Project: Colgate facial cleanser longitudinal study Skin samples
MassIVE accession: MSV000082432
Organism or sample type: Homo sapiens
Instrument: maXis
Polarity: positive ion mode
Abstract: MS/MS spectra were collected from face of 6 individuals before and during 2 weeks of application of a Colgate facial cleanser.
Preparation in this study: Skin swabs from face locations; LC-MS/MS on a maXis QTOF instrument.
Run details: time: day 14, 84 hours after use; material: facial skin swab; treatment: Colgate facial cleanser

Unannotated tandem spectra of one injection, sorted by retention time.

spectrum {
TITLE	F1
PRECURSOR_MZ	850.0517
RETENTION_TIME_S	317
#peak_mz	rel_int
229.920	3
244.918	4
246.918	7
256.959	3
299.927	6
311.125	4
319.926	6
344.941	3
381.954	4
431.941	4
460.995	4
523.960	5
543.973	4
563.969	4
564.960	4
655.968	9
675.987	19
695.977	4
808.002	100
809.008	14
811.007	3
850.048	61
}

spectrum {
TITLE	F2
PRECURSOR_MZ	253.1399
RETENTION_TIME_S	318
#peak_mz	rel_int
153.126	31
171.142	5
179.109	37
193.191	21
199.174	17
207.147	29
217.197	26
219.203	19
233.185	24
237.214	6
253.136	100
}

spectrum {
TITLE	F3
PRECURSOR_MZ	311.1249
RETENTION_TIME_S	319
#peak_mz	rel_int
115.073	5
121.096	7
141.122	10
149.055	6
168.112	10
170.120	7
189.122	6
191.180	8
212.171	6
227.182	9
235.160	8
237.230	8
247.127	5
251.196	4
253.145	5
271.258	7
275.198	14
277.109	6
293.206	10
294.245	5
295.213	6
311.125	100
}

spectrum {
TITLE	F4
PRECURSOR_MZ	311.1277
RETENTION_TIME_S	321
#peak_mz	rel_int
95.083	20
133.097	11
137.100	17
142.943	18
160.950	12
170.110	10
181.122	11
183.067	14
189.159	12
191.143	18
232.093	3
241.123	8
259.206	14
268.268	12
271.263	9
291.187	14
292.209	26
293.211	18
311.128	100
}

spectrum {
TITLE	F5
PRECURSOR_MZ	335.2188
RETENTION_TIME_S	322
#peak_mz	rel_int
98.984	6
107.088	8
163.151	7
177.089	8
177.125	7
180.106	5
217.082	7
217.163	7
268.178	4
291.114	4
335.217	100
}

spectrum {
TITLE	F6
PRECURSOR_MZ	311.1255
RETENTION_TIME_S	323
#peak_mz	rel_int
111.118	100
121.103	50
125.091	39
141.085	39
151.113	49
155.103	67
191.183	84
193.126	49
195.099	51
229.199	63
240.206	51
247.205	39
255.019	34
257.160	28
268.264	42
271.264	55
283.090	53
293.222	38
309.174	25
}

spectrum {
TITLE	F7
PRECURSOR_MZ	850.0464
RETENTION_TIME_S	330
#peak_mz	rel_int
204.133	5
214.165	5
245.938	5
265.017	5
305.181	8
321.133	6
336.941	5
342.912	5
407.246	5
451.954	8
501.011	10
526.315	5
543.966	10
554.360	5
563.969	10
635.952	8
675.956	10
675.993	5
677.021	5
807.999	100
809.005	8
847.520	11
}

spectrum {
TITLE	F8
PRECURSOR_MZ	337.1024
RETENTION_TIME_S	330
#peak_mz	rel_int
104.039	9
106.061	10
151.147	11
171.103	15
193.126	14
195.137	7
199.147	9
220.107	7
223.128	8
233.153	8
250.106	8
258.216	6
274.229	6
277.218	7
289.171	7
291.200	12
319.184	8
321.238	7
335.145	7
335.169	8
335.219	14
337.107	100
}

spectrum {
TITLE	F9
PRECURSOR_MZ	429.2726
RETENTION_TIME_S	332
#peak_mz	rel_int
99.040	7
105.067	5
115.069	4
123.072	4
137.133	5
139.053	13
159.116	5
161.127	4
169.106	4
201.151	6
212.134	4
213.155	6
253.194	4
282.277	4
293.115	4
327.182	5
361.216	6
362.209	4
369.237	5
395.343	6
427.041	4
429.274	100
}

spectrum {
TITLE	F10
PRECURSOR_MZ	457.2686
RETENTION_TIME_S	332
#peak_mz	rel_int
93.042	12
111.108	9
121.045	10
123.057	9
139.047	5
145.090	6
149.090	13
191.102	9
194.082	8
224.977	13
285.023	8
313.165	10
327.061	6
327.205	9
351.148	7
367.208	7
371.197	8
386.131	6
387.205	6
440.271	10
455.266	6
457.268	100
}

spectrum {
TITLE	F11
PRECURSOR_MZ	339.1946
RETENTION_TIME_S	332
#peak_mz	rel_int
107.068	16
133.101	10
187.024	25
220.180	15
245.199	11
268.257	8
279.227	7
289.174	13
291.204	14
294.214	4
300.165	9
302.235	5
304.201	8
319.234	10
321.187	12
323.219	17
336.187	8
337.104	55
337.201	23
337.238	13
339.196	100
}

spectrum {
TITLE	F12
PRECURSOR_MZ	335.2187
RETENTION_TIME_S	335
#peak_mz	rel_int
99.045	7
99.078	5
212.248	5
253.181	4
257.046	4
281.239	3
287.114	4
299.076	3
299.189	6
301.241	6
307.101	3
311.197	3
331.134	4
333.214	8
333.326	4
335.216	100
}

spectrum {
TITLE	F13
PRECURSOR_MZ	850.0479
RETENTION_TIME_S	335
#peak_mz	rel_int
106.069	7
155.135	8
191.105	7
221.148	10
241.145	8
286.152	8
300.303	8
319.147	10
319.935	7
329.216	7
331.204	10
409.224	7
451.964	14
460.991	10
505.201	7
543.972	12
563.964	13
564.006	10
691.329	7
808.002	100
809.005	21
850.039	51
}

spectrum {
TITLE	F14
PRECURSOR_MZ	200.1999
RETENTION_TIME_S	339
#peak_mz	rel_int
94.078	2
163.147	7
181.161	9
182.090	6
183.109	7
200.199	100
}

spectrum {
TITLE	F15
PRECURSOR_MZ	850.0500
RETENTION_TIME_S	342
#peak_mz	rel_int
134.057	6
143.114	4
175.989	5
223.125	5
230.931	6
239.198	4
241.117	4
291.266	5
300.121	5
317.944	5
328.970	5
367.229	4
413.965	5
431.949	7
563.982	10
579.397	4
675.987	8
808.001	100
809.000	23
847.468	4
848.466	4
850.049	49
}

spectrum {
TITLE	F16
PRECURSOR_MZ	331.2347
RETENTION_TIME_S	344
#peak_mz	rel_int
90.054	83
95.088	16
109.100	16
157.117	14
161.131	13
162.090	15
213.167	10
220.209	16
252.181	5
253.217	26
255.228	13
270.211	8
271.201	5
272.221	100
273.231	33
285.154	10
312.261	12
313.238	10
315.118	12
329.209	9
329.264	16
331.237	12
}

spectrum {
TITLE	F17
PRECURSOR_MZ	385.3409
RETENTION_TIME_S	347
#peak_mz	rel_int
84.078	18
92.067	9
112.076	47
116.070	15
147.111	16
167.065	17
175.116	13
181.138	15
182.966	14
218.105	12
235.893	17
254.210	10
255.214	11
318.204	20
321.206	13
326.300	11
348.244	10
353.239	9
367.298	14
369.256	14
383.256	9
385.338	100
}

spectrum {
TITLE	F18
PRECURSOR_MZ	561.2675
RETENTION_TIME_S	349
#peak_mz	rel_int
165.129	2
221.140	1
239.093	1
249.146	1
265.102	2
267.111	1
288.125	1
291.193	2
293.212	2
307.242	1
309.132	2
357.237	1
373.190	1
441.318	10
442.326	1
481.311	2
481.365	2
481.385	2
483.299	2
483.377	1
519.362	2
561.267	100
}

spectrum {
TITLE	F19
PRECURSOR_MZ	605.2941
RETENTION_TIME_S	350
#peak_mz	rel_int
99.045	5
107.072	4
141.065	4
150.103	4
187.025	3
187.147	5
201.112	4
212.209	4
215.036	4
227.140	4
233.153	4
239.085	4
281.060	4
287.142	4
305.199	3
363.277	3
393.178	4
435.320	3
525.399	8
526.391	4
603.403	8
605.294	100
}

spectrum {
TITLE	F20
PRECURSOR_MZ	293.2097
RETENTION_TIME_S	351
#peak_mz	rel_int
95.050	29
97.101	16
107.071	21
145.098	14
163.112	29
165.084	13
165.126	17
177.139	15
183.173	24
189.111	39
203.040	13
229.185	15
250.136	15
271.104	31
276.202	19
277.178	15
277.214	12
291.111	13
291.176	15
291.202	19
291.238	17
293.206	100
}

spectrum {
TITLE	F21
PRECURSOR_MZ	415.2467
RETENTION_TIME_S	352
#peak_mz	rel_int
107.068	50
142.945	12
161.125	16
175.001	12
175.095	12
187.027	100
199.108	20
225.217	9
243.128	18
275.260	70
276.261	21
277.259	8
301.083	4
306.208	12
335.237	12
345.206	16
345.231	20
355.180	7
355.219	60
355.276	6
413.272	19
}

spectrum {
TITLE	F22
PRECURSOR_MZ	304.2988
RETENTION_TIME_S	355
#peak_mz	rel_int
91.053	21
104.069	4
109.099	1
149.130	1
179.949	3
212.234	7
213.239	3
252.250	3
264.032	3
304.296	100
}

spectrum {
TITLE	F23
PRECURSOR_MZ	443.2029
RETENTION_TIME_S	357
#peak_mz	rel_int
125.066	3
127.099	3
142.938	3
184.166	2
207.133	2
247.204	2
262.231	3
281.195	2
331.189	1
359.312	2
361.232	3
363.304	4
378.271	2
379.285	1
381.304	2
385.264	3
394.425	1
425.340	1
440.367	2
441.312	2
441.385	2
443.206	100
}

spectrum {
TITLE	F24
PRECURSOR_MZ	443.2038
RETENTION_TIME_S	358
#peak_mz	rel_int
98.109	5
133.086	3
142.934	2
145.102	4
151.096	3
177.110	2
202.146	2
211.114	3
223.169	2
234.129	2
323.222	3
356.136	3
363.310	29
364.308	13
365.322	4
382.276	3
400.315	3
404.286	3
409.307	2
411.179	2
423.308	2
443.204	100
}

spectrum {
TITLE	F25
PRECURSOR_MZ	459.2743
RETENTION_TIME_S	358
#peak_mz	rel_int
89.059	2
123.080	2
125.096	2
133.086	4
151.096	11
188.054	2
215.174	3
221.155	3
262.048	2
319.283	100
320.287	14
323.262	2
337.311	2
363.311	15
373.250	2
380.021	4
399.237	6
400.217	3
441.328	3
444.248	2
}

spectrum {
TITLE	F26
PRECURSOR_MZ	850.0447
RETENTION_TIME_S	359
#peak_mz	rel_int
172.094	5
213.164	4
236.963	4
247.161	4
248.916	4
286.227	5
321.929	4
341.939	4
385.289	14
431.938	4
441.993	4
452.924	4
491.247	6
563.959	8
635.959	4
655.991	4
675.982	14
676.974	4
808.003	100
809.007	19
809.993	6
850.046	42
}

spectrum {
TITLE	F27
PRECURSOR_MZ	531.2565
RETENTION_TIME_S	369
#peak_mz	rel_int
89.054	1
133.085	2
134.098	1
175.155	1
227.201	1
236.219	1
239.097	1
257.063	1
257.244	1
265.103	1
283.173	1
292.206	1
363.262	1
375.277	1
411.310	4
412.302	2
451.308	1
451.360	14
452.363	3
453.367	1
529.354	2
531.256	100
}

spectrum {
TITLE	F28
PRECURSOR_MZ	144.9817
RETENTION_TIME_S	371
#peak_mz	rel_int
103.954	12
121.965	51
122.100	4
131.962	10
144.981	100
}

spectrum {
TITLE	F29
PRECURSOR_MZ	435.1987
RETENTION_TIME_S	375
#peak_mz	rel_int
109.063	9
119.085	11
161.120	10
189.103	12
209.161	8
242.289	7
281.139	7
307.261	10
317.216	7
318.210	7
319.135	7
319.183	8
335.140	11
335.172	7
343.223	7
351.145	8
359.141	9
369.164	7
397.230	10
398.188	8
433.257	15
435.196	100
}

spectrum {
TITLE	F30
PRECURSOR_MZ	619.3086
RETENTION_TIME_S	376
#peak_mz	rel_int
127.076	1
133.084	3
177.108	2
195.060	1
213.217	1
221.141	2
237.069	1
239.085	1
257.247	2
265.101	1
301.271	1
319.221	2
321.237	2
371.232	2
413.969	1
499.358	9
500.369	1
539.345	2
539.416	19
540.415	7
541.415	2
619.308	100
}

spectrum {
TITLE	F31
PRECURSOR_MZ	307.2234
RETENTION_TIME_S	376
#peak_mz	rel_int
217.159	6
223.126	7
248.206	7
269.242	7
273.183	7
279.282	11
282.132	4
292.127	4
305.204	6
305.256	20
307.223	100
}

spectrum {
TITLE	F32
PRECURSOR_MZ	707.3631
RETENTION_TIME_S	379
#peak_mz	rel_int
257.132	4
288.159	3
309.127	3
319.240	4
327.208	3
333.158	3
351.158	3
353.212	3
391.244	3
407.260	3
413.192	16
431.237	3
587.408	14
588.414	5
607.435	4
627.470	20
628.478	3
704.483	4
705.383	3
705.408	3
705.467	4
707.362	100
}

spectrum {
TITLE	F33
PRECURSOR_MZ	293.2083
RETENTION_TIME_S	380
#peak_mz	rel_int
98.974	4
149.132	8
163.108	10
193.156	4
195.176	8
235.124	3
245.962	6
247.241	9
259.243	6
263.172	11
270.079	9
271.114	8
275.163	5
275.200	8
277.220	27
277.259	7
283.164	9
291.151	3
291.190	6
293.207	100
}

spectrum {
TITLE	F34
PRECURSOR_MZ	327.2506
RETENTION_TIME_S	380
#peak_mz	rel_int
95.080	10
107.083	19
109.103	10
111.080	12
123.111	8
135.118	7
137.133	9
138.099	8
175.137	11
204.174	7
211.165	8
217.199	34
218.201	8
235.207	43
251.199	7
253.219	9
261.185	7
309.238	16
310.306	9
311.036	8
325.288	10
327.246	100
}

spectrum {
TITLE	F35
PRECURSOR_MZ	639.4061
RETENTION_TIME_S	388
#peak_mz	rel_int
165.164	5
194.999	4
195.140	4
205.115	4
214.127	6
241.168	5
249.103	4
265.243	7
285.235	6
301.108	4
321.231	5
323.252	12
325.237	9
337.229	42
338.231	5
345.231	4
409.195	4
461.319	4
537.284	4
553.292	6
637.449	5
639.408	100
}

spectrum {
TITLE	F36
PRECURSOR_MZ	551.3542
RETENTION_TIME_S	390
#peak_mz	rel_int
109.064	7
133.091	8
187.094	6
199.085	5
207.098	5
207.130	5
209.187	5
215.160	5
221.185	6
235.166	5
242.289	5
251.129	11
256.234	5
295.180	7
302.272	6
303.164	8
325.230	6
351.244	5
361.172	8
465.239	7
549.333	11
551.351	100
}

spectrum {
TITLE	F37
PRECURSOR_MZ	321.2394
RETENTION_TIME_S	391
#peak_mz	rel_int
139.076	1
149.131	2
151.097	1
161.134	2
163.147	3
173.132	1
179.139	1
185.057	1
199.078	1
217.147	2
249.227	1
259.130	1
259.204	1
277.213	1
285.239	3
286.245	1
299.126	3
304.234	1
305.241	2
306.275	1
319.221	10
321.238	100
}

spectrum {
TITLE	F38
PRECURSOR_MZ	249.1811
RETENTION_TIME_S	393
#peak_mz	rel_int
124.081	12
249.181	100
}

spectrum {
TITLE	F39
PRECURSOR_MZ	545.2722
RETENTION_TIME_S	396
#peak_mz	rel_int
95.048	5
139.076	4
164.149	4
185.127	6
201.162	10
257.990	3
265.149	4
283.193	5
311.227	4
315.281	4
345.234	4
359.322	4
368.233	3
406.312	4
425.318	3
465.374	26
466.374	5
484.355	7
496.292	5
507.314	4
543.324	8
545.269	100
}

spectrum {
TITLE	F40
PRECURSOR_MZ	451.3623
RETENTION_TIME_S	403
#peak_mz	rel_int
97.104	53
123.110	50
133.088	53
159.038	38
173.130	30
177.105	44
196.000	36
221.188	33
223.089	34
240.151	32
250.214	42
283.173	82
293.113	29
301.137	41
329.192	24
351.262	33
370.286	42
405.303	34
434.357	23
449.295	80
449.348	85
451.357	100
}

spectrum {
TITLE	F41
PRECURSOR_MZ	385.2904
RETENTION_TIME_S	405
#peak_mz	rel_int
107.068	11
169.120	13
187.025	22
291.271	11
303.299	18
305.240	8
324.321	14
325.348	3
327.183	8
329.164	9
383.252	9
385.288	100
}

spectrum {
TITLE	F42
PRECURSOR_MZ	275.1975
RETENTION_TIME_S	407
#peak_mz	rel_int
93.070	15
95.085	16
146.083	11
216.087	11
275.194	100
}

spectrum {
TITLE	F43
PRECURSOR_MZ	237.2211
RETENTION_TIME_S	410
#peak_mz	rel_int
109.104	24
163.149	27
195.995	8
203.183	14
219.203	23
220.137	15
237.224	100
}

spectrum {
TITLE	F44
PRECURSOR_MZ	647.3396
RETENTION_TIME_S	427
#peak_mz	rel_int
175.115	2
177.117	2
181.087	3
185.080	4
199.091	3
225.110	2
239.087	2
259.091	3
308.265	2
318.993	3
320.225	4
335.248	4
336.280	3
338.107	4
347.252	7
361.268	2
527.391	7
567.377	3
567.444	19
568.444	6
570.453	3
647.345	100
}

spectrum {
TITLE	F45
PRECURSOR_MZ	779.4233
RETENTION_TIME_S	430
#peak_mz	rel_int
156.146	3
178.130	3
239.092	3
305.139	3
325.226	3
389.230	3
392.172	3
429.211	3
441.225	8
442.236	3
465.329	10
470.258	3
637.362	3
659.469	14
677.467	3
678.524	3
679.488	4
693.987	7
700.547	4
776.488	3
777.499	3
779.421	100
}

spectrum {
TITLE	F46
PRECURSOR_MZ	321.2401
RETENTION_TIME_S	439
#peak_mz	rel_int
95.081	3
99.080	3
113.097	7
125.093	4
143.069	4
149.096	3
149.134	3
151.112	3
153.130	3
163.105	3
165.129	6
171.114	3
179.139	3
189.165	3
199.134	5
217.144	3
231.205	3
263.231	5
277.213	31
305.240	4
319.225	5
321.237	100
}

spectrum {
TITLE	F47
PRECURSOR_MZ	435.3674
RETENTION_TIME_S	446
#peak_mz	rel_int
91.064	15
109.028	16
133.086	32
151.095	10
177.109	14
178.115	8
215.138	9
231.042	12
239.150	89
240.159	14
247.177	8
255.237	10
273.164	6
286.279	8
359.328	8
381.286	9
390.208	13
401.310	9
433.244	8
433.303	7
433.332	14
435.374	100
}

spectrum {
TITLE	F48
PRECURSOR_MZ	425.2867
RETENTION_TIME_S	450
#peak_mz	rel_int
95.066	5
100.110	5
101.067	6
169.128	5
171.113	4
180.976	5
196.077	5
203.125	4
234.196	6
313.266	2
324.324	2
347.147	2
372.273	3
391.167	3
406.364	3
407.350	3
409.346	2
415.256	3
423.212	4
423.310	6
423.332	5
425.283	100
}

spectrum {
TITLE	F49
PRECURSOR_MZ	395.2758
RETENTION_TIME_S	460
#peak_mz	rel_int
107.088	4
116.982	4
117.048	5
174.999	4
179.011	6
185.064	6
191.001	6
195.142	4
199.027	5
201.017	5
215.056	4
283.087	4
303.238	4
308.270	4
325.139	4
331.172	6
349.184	8
349.340	4
353.281	5
354.312	6
367.206	9
393.296	100
}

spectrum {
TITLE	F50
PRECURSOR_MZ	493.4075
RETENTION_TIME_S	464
#peak_mz	rel_int
89.061	14
107.071	11
111.118	10
133.085	52
134.091	14
162.919	9
175.126	9
177.109	17
178.115	8
185.922	10
193.201	11
195.139	9
211.240	8
216.191	11
240.137	10
283.174	100
309.980	8
343.336	8
349.227	8
459.313	8
491.332	31
491.367	9
}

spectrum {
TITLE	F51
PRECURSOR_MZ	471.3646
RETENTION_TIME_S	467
#peak_mz	rel_int
117.069	10
131.070	10
161.095	10
171.139	7
187.155	7
207.140	10
217.143	8
219.970	7
251.161	7
253.195	7
297.256	7
317.119	8
325.269	8
357.150	11
399.205	7
408.339	8
409.351	8
452.423	8
453.377	9
469.366	8
469.414	11
471.358	100
}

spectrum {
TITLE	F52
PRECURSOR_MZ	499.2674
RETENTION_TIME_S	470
#peak_mz	rel_int
93.074	7
125.102	6
142.939	4
145.087	6
188.147	4
198.128	4
227.124	5
244.147	5
245.137	9
284.262	4
312.253	5
313.283	5
345.248	4
355.277	5
379.255	3
399.293	5
414.303	7
423.340	4
479.386	3
497.295	8
497.359	12
499.266	100
}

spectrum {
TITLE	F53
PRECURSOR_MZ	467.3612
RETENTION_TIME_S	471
#peak_mz	rel_int
83.081	5
95.082	6
153.054	11
181.081	5
192.101	5
219.130	7
233.147	6
260.204	13
325.308	14
331.176	5
343.165	8
343.267	5
351.298	6
373.296	5
407.330	55
408.301	6
408.335	12
409.340	12
422.190	7
465.182	6
465.231	8
465.318	100
}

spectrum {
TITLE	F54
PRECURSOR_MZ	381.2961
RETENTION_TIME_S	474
#peak_mz	rel_int
123.113	49
127.116	99
153.092	62
161.142	68
174.129	40
192.180	52
197.076	100
207.179	41
221.188	45
253.190	48
271.242	57
296.147	54
302.278	51
323.145	57
338.338	52
363.316	46
363.343	62
364.330	95
364.353	55
365.290	51
379.174	78
379.201	88
}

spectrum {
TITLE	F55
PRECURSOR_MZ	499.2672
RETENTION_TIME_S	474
#peak_mz	rel_int
140.958	22
143.079	18
143.105	14
154.994	13
205.204	27
211.174	17
255.223	16
267.126	14
369.298	18
381.223	14
381.281	24
415.708	21
417.314	15
439.321	25
439.346	14
442.274	16
478.468	12
481.353	17
496.381	15
496.422	12
497.290	12
497.357	100
}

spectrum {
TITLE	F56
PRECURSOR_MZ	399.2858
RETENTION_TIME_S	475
#peak_mz	rel_int
109.098	11
195.099	5
197.081	5
263.093	5
271.884	5
272.205	5
301.248	9
328.207	6
340.132	5
377.238	6
383.304	7
397.180	12
397.333	23
399.282	100
}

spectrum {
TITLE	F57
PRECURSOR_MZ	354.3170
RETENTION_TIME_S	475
#peak_mz	rel_int
82.019	5
83.079	21
119.051	29
125.020	20
153.122	18
179.181	24
181.082	18
245.221	12
251.167	17
253.257	14
272.257	13
287.238	9
291.266	14
293.245	9
320.302	7
329.275	7
331.306	74
337.327	16
351.901	10
352.227	15
352.293	13
354.315	100
}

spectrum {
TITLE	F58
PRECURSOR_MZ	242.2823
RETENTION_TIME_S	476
#peak_mz	rel_int
117.096	6
165.165	6
214.016	3
215.202	15
216.202	5
223.992	3
234.213	6
242.281	100
}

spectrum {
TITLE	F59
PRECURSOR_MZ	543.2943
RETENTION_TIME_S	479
#peak_mz	rel_int
107.098	8
209.076	18
211.065	10
233.175	10
237.110	14
257.101	13
259.048	5
265.177	8
311.140	14
325.152	9
327.309	8
332.191	9
374.254	7
409.163	8
417.236	13
463.342	10
485.378	7
487.396	10
500.287	9
506.134	6
540.341	10
543.295	100
}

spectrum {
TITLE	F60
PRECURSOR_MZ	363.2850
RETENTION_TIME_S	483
#peak_mz	rel_int
135.111	11
149.022	20
149.098	20
161.126	14
163.152	14
243.131	10
277.108	8
303.218	9
317.303	10
322.334	9
328.179	8
360.199	11
361.270	11
363.284	100
}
